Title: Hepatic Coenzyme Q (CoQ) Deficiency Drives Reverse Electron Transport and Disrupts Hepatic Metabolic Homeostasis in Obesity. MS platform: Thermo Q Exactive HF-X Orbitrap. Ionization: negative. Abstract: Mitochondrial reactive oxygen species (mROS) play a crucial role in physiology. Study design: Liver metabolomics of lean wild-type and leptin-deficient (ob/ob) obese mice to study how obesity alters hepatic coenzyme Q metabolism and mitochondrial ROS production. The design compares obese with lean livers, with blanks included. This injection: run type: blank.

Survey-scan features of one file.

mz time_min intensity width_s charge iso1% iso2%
94.964 20.92 6.6e3 28 - - -
161.885 20.97 4.8e3 11 - - -
101.981 21.00 9.2e3 77 - - -
146.966 21.05 4.8e4 29 - - -
332.889 21.08 6.8e3 85 - - -
274.952 21.10 2.0e4 108 - - -
216.945 21.10 1.2e4 8 - - -
364.873 21.10 1.2e4 57 - - -
94.998 21.16 4.9e3 14 - - -
204.971 21.20 5.1e4 6 - - -
204.971 21.31 5.0e4 14 - - -
141.048 21.31 1.5e4 28 - - -
217.119 21.35 7.5e3 37 - - -
178.986 21.38 1.1e4 21 - - -
161.885 21.38 6.8e3 18 - - -
169.087 21.41 5.4e3 14 - - -
93.010 21.41 5.0e3 39 - - -
141.047 21.43 1.8e4 15 - - -
217.061 21.43 1.7e4 15 - - -
181.917 21.46 2.3e4 21 - - -
220.011 21.46 4.9e3 22 - - -
180.942 21.48 1.0e4 40 - - -
257.991 21.48 1.0e4 62 - - -
140.956 21.48 6.8e3 25 - - -
180.935 21.48 5.8e3 53 - - -
134.895 21.51 7.4e3 26 - - -
132.840 21.51 7.1e3 29 - - -
203.835 21.51 6.3e3 73 - - -
216.944 21.53 2.0e4 25 - - -
180.813 21.56 8.2e3 29 - - -
105.990 21.56 6.4e3 18 - - -
119.947 21.56 6.1e3 100 - - -
180.840 21.56 5.1e3 22 - - -
217.062 21.60 2.8e4 20 - - -
187.101 21.60 1.3e4 47 - - -
178.986 21.60 1.1e4 7 - - -
217.120 21.60 1.0e4 25 - - -
166.016 21.60 5.9e3 44 - - -
86.000 21.60 5.3e3 47 - - -
141.048 21.63 2.6e4 17 - - -
180.943 21.63 2.5e4 28 - - -
126.905 21.63 2.1e4 17 - - -
156.944 21.63 1.2e4 23 - - -
277.007 21.63 8.8e3 59 - - -
382.005 21.63 6.5e3 16 - - -
217.796 21.63 5.7e3 16 - - -
316.979 21.63 5.5e3 26 - - -
173.000 21.63 5.3e3 16 - - -
317.977 21.65 5.3e3 7 - - -
216.888 21.67 1.1e4 26 - - -
234.158 21.69 7.0e3 25 - - -
158.073 21.72 5.6e3 59 - - -
182.922 21.77 3.8e4 24 - - -
217.178 21.77 1.7e4 10 - - -
134.894 21.77 1.6e4 17 - - -
141.109 21.77 1.6e4 10 - - -
141.078 21.77 1.1e4 39 - - -
132.952 21.77 9.3e3 18 - - -
134.922 21.77 6.2e3 26 - - -
100.904 21.77 5.3e3 21 - - -
216.944 21.79 2.2e4 5 - - -
140.986 21.79 2.0e4 7 - - -
159.870 21.79 1.8e4 75 - - -
132.784 21.79 6.9e3 15 - - -
396.983 21.79 5.5e3 11 - - -
180.943 21.81 1.9e4 12 - - -
132.841 21.88 1.0e4 9 - - -
